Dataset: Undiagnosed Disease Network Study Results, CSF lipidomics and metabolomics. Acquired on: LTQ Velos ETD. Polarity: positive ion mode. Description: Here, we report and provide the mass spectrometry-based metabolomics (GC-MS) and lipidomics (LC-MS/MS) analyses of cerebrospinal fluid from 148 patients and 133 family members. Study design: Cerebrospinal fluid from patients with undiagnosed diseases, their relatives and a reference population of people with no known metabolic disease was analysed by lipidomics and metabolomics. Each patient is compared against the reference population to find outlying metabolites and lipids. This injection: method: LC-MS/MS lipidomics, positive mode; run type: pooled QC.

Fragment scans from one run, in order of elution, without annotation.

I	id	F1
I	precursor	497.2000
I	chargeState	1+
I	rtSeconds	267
mass/charge|Rel. Int.
181.0261|19.07
195.0417|68.85
196.0450|34.11
197.0462|26.88
314.1233|19.92
370.1856|31.84
371.1880|43.46
440.1316|56.45
441.1333|100.00
497.1967|79.15

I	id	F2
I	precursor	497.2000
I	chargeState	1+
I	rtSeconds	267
mass/charge|Rel. Int.
194.9678|4.03
195.9842|2.11
196.9924|1.44
314.1561|1.42
369.1546|3.21
370.1244|10.70
371.1431|6.52
439.1135|22.33
440.0925|100.00
441.0414|98.78

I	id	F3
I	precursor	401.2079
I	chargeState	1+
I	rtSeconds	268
mass/charge|Rel. Int.
101.0526|1.13
188.9454|31.86
190.0569|1.48
241.0656|5.43
245.0424|100.00
245.8638|2.14
301.1977|4.79
345.1774|7.23
383.2863|1.26

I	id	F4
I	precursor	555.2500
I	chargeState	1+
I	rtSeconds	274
mass/charge|Rel. Int.
254.9338|1.90
429.1283|4.65
495.1867|28.83
496.1236|100.00
497.1343|80.13
498.0067|1.13
527.1937|1.47
537.1144|2.54
538.6260|1.11

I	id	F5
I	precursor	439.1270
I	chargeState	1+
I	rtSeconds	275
mass/charge|Rel. Int.
165.0039|3.00
195.0304|100.00
209.0306|1.67
245.1353|1.38
259.1039|2.58
283.0700|7.13
297.2120|1.91
313.1624|64.89
327.2074|1.59
383.0732|40.58

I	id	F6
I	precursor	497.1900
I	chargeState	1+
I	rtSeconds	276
mass/charge|Rel. Int.
195.0417|69.68
196.0450|35.16
197.0461|28.71
314.1233|18.43
315.1255|16.96
370.1855|30.27
371.1882|44.19
440.1317|55.62
441.1332|100.00
497.1966|76.81

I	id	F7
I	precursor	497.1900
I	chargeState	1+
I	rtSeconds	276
mass/charge|Rel. Int.
194.9670|3.58
195.9606|1.86
196.9792|1.46
369.1260|2.19
370.1374|6.38
371.1384|5.93
439.1233|16.72
440.1004|82.96
441.0613|100.00

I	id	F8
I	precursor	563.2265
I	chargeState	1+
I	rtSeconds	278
mass/charge|Rel. Int.
165.0299|4.55
179.0468|3.39
181.0248|4.84
195.0416|44.04
283.1110|5.48
313.1192|15.05
369.1824|32.74
383.0644|4.20
439.1283|86.72
495.1907|100.00

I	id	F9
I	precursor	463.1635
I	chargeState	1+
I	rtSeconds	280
mass/charge|Rel. Int.
147.1094|1.04
189.0333|3.70
245.0324|2.22
253.0312|3.06
274.9297|19.90
313.1299|1.48
350.9712|9.63
406.2760|2.38
407.0472|100.00
408.1166|1.40

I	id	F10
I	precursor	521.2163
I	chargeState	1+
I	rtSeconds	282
mass/charge|Rel. Int.
303.2056|100.00
349.4263|18.35
453.1916|18.81
461.7921|30.16
463.2902|44.94
476.9563|37.56
502.4235|25.16
503.4449|79.13
504.4534|43.20
512.1884|38.97

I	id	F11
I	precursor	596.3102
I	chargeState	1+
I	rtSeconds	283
mass/charge|Rel. Int.
371.2391|17.20
495.0449|100.00
503.1655|30.10
507.1670|16.61
509.0994|73.39
533.1070|22.00
578.3111|13.94
579.1761|25.73
587.1637|10.66
588.0023|13.95

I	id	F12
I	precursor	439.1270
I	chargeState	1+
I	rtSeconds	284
mass/charge|Rel. Int.
165.0102|3.59
194.9792|100.00
195.7793|2.15
203.0061|1.36
245.0272|2.24
259.0606|3.92
283.1818|1.15
313.0918|18.32
327.1576|2.03
383.0029|33.81
